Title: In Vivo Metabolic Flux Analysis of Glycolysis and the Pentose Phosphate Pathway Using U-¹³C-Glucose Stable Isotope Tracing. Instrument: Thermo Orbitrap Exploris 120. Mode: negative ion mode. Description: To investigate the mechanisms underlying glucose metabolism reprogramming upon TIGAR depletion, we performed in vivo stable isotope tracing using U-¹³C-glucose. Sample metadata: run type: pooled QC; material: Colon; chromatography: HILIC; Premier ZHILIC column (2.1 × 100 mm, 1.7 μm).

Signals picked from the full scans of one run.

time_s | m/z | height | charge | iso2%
110 | 112.052 | 2.4e5 | - | -
110 | 303.050 | 3.8e5 | 1 | 34
110 | 683.108 | 2.4e5 | 1 | -
110 | 377.071 | 8.4e5 | 1 | -
110 | 393.045 | 3.9e5 | 1 | -
110 | 860.155 | 2.3e5 | 1 | -
110 | 636.095 | 2.1e5 | 1 | -
111 | 352.051 | 1.6e6 | - | -
111 | 368.025 | 7.7e5 | 1 | -
111 | 168.989 | 2.5e5 | - | -
111 | 658.088 | 3.0e5 | 1 | -
111 | 165.077 | 4.5e5 | - | -
112 | 244.998 | 2.2e5 | - | -
112 | 116.929 | 8.3e5 | - | -
112 | 165.077 | 6.7e5 | 1 | -
114 | 243.899 | 2.6e5 | - | -
115 | 146.966 | 9.0e5 | - | -
115 | 141.017 | 5.9e5 | - | -
115 | 154.947 | 3.2e5 | - | -
116 | 164.072 | 1.2e6 | - | -
116 | 85.029 | 2.7e5 | 1 | -
118 | 117.056 | 4.6e5 | 1 | -
118 | 246.075 | 6.7e5 | 1 | -
118 | 134.895 | 4.3e5 | - | -
118 | 147.045 | 1.3e6 | 1 | -
118 | 322.061 | 5.7e5 | - | -
118 | 85.004 | 5.1e5 | - | -
118 | 249.049 | 4.5e5 | - | -
118 | 351.133 | 4.0e5 | 1 | -
118 | 194.906 | 2.3e5 | - | -
118 | 341.031 | 2.1e5 | 1 | -
118 | 325.089 | 3.1e5 | 1 | -
118 | 103.040 | 2.3e5 | - | -
118 | 222.030 | 2.3e5 | 1 | 41
119 | 249.007 | 3.4e5 | 1 | -
120 | 150.042 | 4.3e5 | 1 | -
120 | 85.004 | 4.5e5 | - | -
120 | 154.947 | 2.9e5 | - | -
121 | 146.966 | 7.1e5 | - | -
121 | 116.929 | 7.8e5 | - | -
121 | 194.906 | 2.9e5 | - | -
122 | 170.833 | 3.4e5 | 1 | 51
122 | 243.899 | 2.3e5 | - | -
123 | 73.030 | 2.9e5 | 1 | -
123 | 208.065 | 2.7e5 | 1 | -
123 | 117.019 | 3.6e5 | 1 | -
124 | 221.030 | 3.5e5 | 1 | -
124 | 283.082 | 8.3e5 | 1 | -
124 | 141.017 | 6.5e5 | - | -
124 | 85.004 | 5.4e5 | - | -
124 | 89.024 | 1.1e6 | - | -
124 | 99.009 | 4.7e5 | - | -
124 | 154.947 | 4.5e5 | - | -
125 | 209.155 | 4.8e5 | - | -
125 | 73.030 | 4.0e5 | - | -
125 | 129.019 | 3.8e5 | - | -
125 | 196.994 | 2.3e5 | - | -
125 | 190.051 | 2.4e5 | - | -
125 | 242.104 | 2.1e5 | - | -
125 | 89.024 | 1.3e6 | 1 | -
125 | 85.004 | 6.6e5 | - | -
125 | 304.104 | 5.0e5 | 1 | -
125 | 398.266 | 4.6e5 | 1 | -
125 | 337.234 | 2.1e5 | 1 | -
125 | 246.028 | 2.0e5 | - | -
126 | 293.208 | 7.2e5 | 1 | -
126 | 202.079 | 5.2e5 | 1 | -
126 | 307.047 | 3.6e5 | - | -
126 | 203.087 | 3.1e5 | - | -
126 | 294.156 | 1.3e6 | 1 | -
126 | 299.138 | 5.7e5 | 1 | 7
126 | 378.120 | 4.4e5 | 1 | -
126 | 296.183 | 4.3e5 | - | -
126 | 222.135 | 4.1e5 | 1 | -
126 | 190.036 | 3.4e5 | 1 | -
126 | 377.123 | 3.0e5 | - | -
126 | 212.090 | 1.4e6 | 1 | -
126 | 288.077 | 9.1e5 | - | -
126 | 215.065 | 4.8e5 | 1 | -
126 | 359.150 | 3.7e5 | 1 | -
126 | 112.988 | 2.8e5 | - | -
126 | 228.064 | 2.8e5 | - | -
126 | 112.052 | 2.6e5 | - | -
126 | 101.024 | 2.5e5 | - | -
126 | 449.194 | 2.5e5 | - | -
126 | 179.056 | 2.4e5 | - | -
126 | 134.047 | 2.2e5 | 1 | -
127 | 129.019 | 4.6e5 | - | -
127 | 335.116 | 4.3e5 | 1 | -
127 | 142.999 | 1.3e6 | 1 | -
127 | 73.030 | 4.3e5 | 1 | -
127 | 231.135 | 3.5e5 | - | -
127 | 153.031 | 1.2e6 | 1 | -
127 | 209.155 | 5.8e5 | 1 | -
127 | 293.176 | 3.6e5 | 1 | -
127 | 253.145 | 3.6e5 | 1 | -
127 | 183.041 | 2.4e5 | 1 | -
128 | 166.018 | 2.3e5 | - | -
129 | 141.017 | 7.1e5 | - | -
129 | 163.061 | 1.3e6 | 1 | -
129 | 223.082 | 7.8e5 | 1 | -
129 | 208.986 | 2.0e5 | - | -
129 | 173.009 | 8.5e5 | - | -
129 | 166.018 | 4.9e5 | 1 | 5
129 | 199.038 | 3.1e5 | - | -
130 | 189.034 | 6.8e5 | - | -
130 | 99.009 | 4.8e5 | - | -
130 | 166.018 | 4.6e5 | 1 | 6
130 | 274.012 | 3.0e5 | 1 | -
130 | 243.160 | 2.2e5 | - | -
130 | 226.996 | 8.5e5 | 1 | 35
130 | 155.046 | 5.8e5 | 1 | -
131 | 85.004 | 5.7e5 | - | -
131 | 85.029 | 2.9e5 | - | -
131 | 71.014 | 6.1e5 | 1 | -
131 | 254.015 | 3.8e5 | - | -
131 | 116.929 | 8.2e5 | - | -
131 | 181.051 | 2.9e5 | 1 | -
132 | 146.966 | 1.1e6 | - | -
132 | 189.067 | 3.4e5 | 1 | -
132 | 127.040 | 2.7e5 | - | -
132 | 168.836 | 2.6e5 | - | -
132 | 236.005 | 2.3e5 | 1 | -
132 | 165.837 | 2.0e5 | - | -
132 | 99.009 | 4.9e5 | 1 | -
132 | 85.004 | 4.8e5 | - | -
132 | 154.947 | 4.7e5 | - | -
132 | 386.094 | 3.6e5 | 1 | -
132 | 172.958 | 3.5e5 | - | -
132 | 194.049 | 2.8e5 | - | -
132 | 163.840 | 2.3e5 | - | -
132 | 412.100 | 2.0e5 | 1 | -
132 | 245.895 | 2.0e5 | - | -
133 | 243.018 | 6.5e5 | 1 | 4
133 | 243.899 | 4.3e5 | - | -
133 | 144.866 | 2.4e5 | - | -
133 | 175.088 | 2.1e5 | 1 | -
133 | 170.833 | 3.6e5 | - | -
133 | 190.018 | 1.0e6 | - | -
133 | 132.012 | 9.7e5 | 1 | 5
133 | 112.040 | 7.1e5 | 1 | -
133 | 109.041 | 3.1e5 | - | -
133 | 290.002 | 2.4e5 | - | -
133 | 115.015 | 2.2e5 | - | -
134 | 242.078 | 1.6e6 | 1 | -
134 | 345.096 | 7.9e5 | 1 | 33
134 | 372.115 | 4.3e5 | 1 | -
134 | 216.990 | 2.9e5 | - | -
134 | 205.072 | 2.2e5 | 1 | -
134 | 85.004 | 7.0e5 | - | -
134 | 274.996 | 3.2e5 | 1 | -
134 | 224.907 | 2.2e5 | - | -
134 | 203.082 | 2.7e5 | - | -
134 | 116.929 | 7.3e5 | - | -
136 | 134.895 | 7.1e5 | - | -
136 | 250.996 | 6.1e5 | 1 | 6
136 | 134.895 | 7.9e5 | - | -
136 | 170.833 | 3.2e5 | 1 | -
136 | 158.939 | 2.6e5 | - | -
136 | 168.836 | 2.3e5 | - | -
137 | 241.038 | 3.1e5 | 1 | -
137 | 134.895 | 8.7e5 | - | -
137 | 212.090 | 4.0e5 | 1 | -
137 | 285.085 | 2.9e5 | 1 | -
137 | 131.091 | 7.1e5 | 1 | -
137 | 261.041 | 2.3e5 | - | -
138 | 146.966 | 8.1e5 | - | -
138 | 288.077 | 4.2e5 | - | -
138 | 225.065 | 2.2e5 | 1 | -
138 | 85.004 | 6.3e5 | - | -
138 | 194.906 | 3.0e5 | - | -
138 | 196.029 | 7.9e5 | 1 | 5
139 | 116.929 | 9.4e5 | - | -
139 | 94.981 | 2.6e5 | - | -
139 | 344.051 | 3.0e5 | 1 | 36
140 | 97.004 | 5.7e5 | 1 | -
140 | 353.037 | 2.5e5 | 1 | 13
140 | 337.063 | 2.9e5 | - | -
140 | 242.014 | 2.6e5 | - | -
140 | 114.031 | 6.3e5 | - | -
140 | 85.004 | 4.5e5 | - | -
140 | 217.035 | 4.0e5 | 1 | -
140 | 175.025 | 2.3e5 | - | -
140 | 71.014 | 6.5e5 | 1 | -
141 | 111.020 | 2.9e5 | - | -
141 | 154.947 | 2.5e5 | - | -
141 | 158.939 | 2.5e5 | - | -
141 | 127.999 | 2.5e5 | - | -
141 | 119.947 | 2.5e5 | - | -
142 | 170.833 | 3.0e5 | - | -
143 | 141.017 | 7.1e5 | - | -
143 | 256.059 | 4.3e5 | 1 | 34
143 | 172.958 | 2.5e5 | - | -
143 | 146.966 | 9.2e5 | - | -
143 | 154.947 | 3.1e5 | - | -
143 | 119.947 | 2.3e5 | - | -
144 | 170.833 | 3.2e5 | 1 | -
144 | 129.019 | 2.0e6 | - | -
145 | 217.003 | 1.8e6 | - | -
145 | 99.009 | 5.9e5 | - | -
